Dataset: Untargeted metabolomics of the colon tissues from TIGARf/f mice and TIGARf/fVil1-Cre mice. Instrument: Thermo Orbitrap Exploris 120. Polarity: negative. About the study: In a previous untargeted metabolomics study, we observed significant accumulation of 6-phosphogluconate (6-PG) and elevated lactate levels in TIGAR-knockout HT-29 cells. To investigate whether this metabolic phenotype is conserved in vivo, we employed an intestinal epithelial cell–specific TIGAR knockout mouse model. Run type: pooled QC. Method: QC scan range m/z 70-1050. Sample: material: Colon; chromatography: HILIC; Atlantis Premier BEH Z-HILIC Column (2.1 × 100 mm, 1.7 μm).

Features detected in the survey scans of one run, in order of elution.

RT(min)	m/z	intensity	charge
9.29	87.0451	4.0e4	-
9.29	499.8751	2.5e4	-
9.31	169.9927	1.3e5	-
9.31	456.8833	2.9e4	-
9.31	349.2411	2.9e4	-
9.31	159.8868	2.5e4	-
9.31	424.1772	2.4e4	-
9.32	227.2016	8.0e4	-
9.32	129.0557	3.6e4	-
9.32	677.8179	3.3e4	-
9.32	171.1390	2.8e4	-
9.32	224.8035	2.7e4	-
9.32	317.2851	2.7e4	-
9.32	378.9804	2.6e4	-
9.32	611.8463	2.5e4	-
9.32	243.1796	2.4e4	-
9.32	303.2331	2.3e4	-
9.33	101.0608	2.2e5	1
9.33	85.0295	7.3e4	-
9.33	289.9022	6.1e4	-
9.33	115.9207	3.2e4	-
9.33	650.7986	2.6e4	-
9.33	98.9490	1.5e5	-
9.33	257.2394	2.6e4	-
9.33	235.1214	2.6e4	-
9.34	233.1546	6.3e4	-
9.34	269.2486	5.4e4	-
9.34	225.9267	4.2e4	-
9.34	358.9454	3.1e4	-
9.35	253.1445	6.4e4	-
9.35	265.0749	4.3e4	-
9.35	239.1287	2.3e4	-
9.35	389.2903	2.2e4	-
9.36	73.0295	1.7e5	-
9.36	143.1077	1.3e5	-
9.36	114.9363	9.7e4	-
9.36	629.8580	2.4e4	-
9.37	130.9922	5.8e4	-
9.37	173.1182	3.9e4	-
9.37	520.9199	3.6e4	-
9.37	109.0156	4.4e4	-
9.37	209.0455	2.3e4	-
9.38	93.0206	2.1e5	-
9.38	571.8535	7.6e4	-
9.38	236.1053	4.9e4	-
9.38	282.2521	2.9e4	-
9.38	135.0505	2.4e4	-
9.38	461.8541	2.4e4	-
9.39	211.1339	1.4e5	-
9.39	483.9015	5.6e4	-
9.39	544.8348	4.4e4	-
9.39	95.0251	3.6e4	-
9.39	435.9416	3.5e4	-
9.39	714.7892	3.4e4	-
9.39	92.9280	2.8e4	-
9.39	213.1496	2.6e4	-
9.39	171.8853	2.5e4	-
9.39	602.7940	2.4e4	-
9.40	135.0200	3.8e4	-
9.40	113.0357	2.6e4	-
9.41	209.9490	1.2e5	-
9.41	241.2172	6.6e4	-
9.41	146.9736	3.5e4	-
9.41	228.1605	3.3e4	-
9.41	541.9058	2.8e4	-
9.41	605.8401	2.8e4	-
9.41	104.0128	2.7e4	-
9.41	587.8278	4.0e4	-
9.41	672.8051	3.2e4	-
9.41	546.8324	2.5e4	-
9.41	592.8405	2.5e4	-
9.41	645.7861	2.2e4	-
9.42	126.0309	5.9e4	-
9.42	629.8119	3.4e4	-
9.42	271.2279	3.2e4	-
9.42	112.9993	2.8e4	-
9.42	210.1580	2.5e4	-
9.42	270.1346	2.3e4	-
9.43	98.0247	9.7e4	-
9.43	116.9343	5.3e4	-
9.43	167.1441	4.5e4	-
9.43	132.8678	4.3e4	-
9.43	91.0302	3.7e4	-
9.43	336.9098	2.9e4	-
9.43	214.1449	2.5e4	-
9.43	517.8167	2.3e4	-
9.44	148.9702	8.6e4	-
9.44	160.9354	6.8e4	-
9.44	199.1703	6.8e4	-
9.44	204.9245	6.6e4	-
9.44	656.8312	4.3e4	-
9.44	269.2122	3.9e4	-
9.44	502.8499	3.9e4	-
9.44	568.8791	3.5e4	-
9.44	134.8654	3.4e4	-
9.44	297.1530	3.3e4	-
9.45	486.8759	9.9e4	-
9.45	100.9461	6.4e4	-
9.45	565.9047	3.4e4	-
9.45	103.9567	2.8e4	-
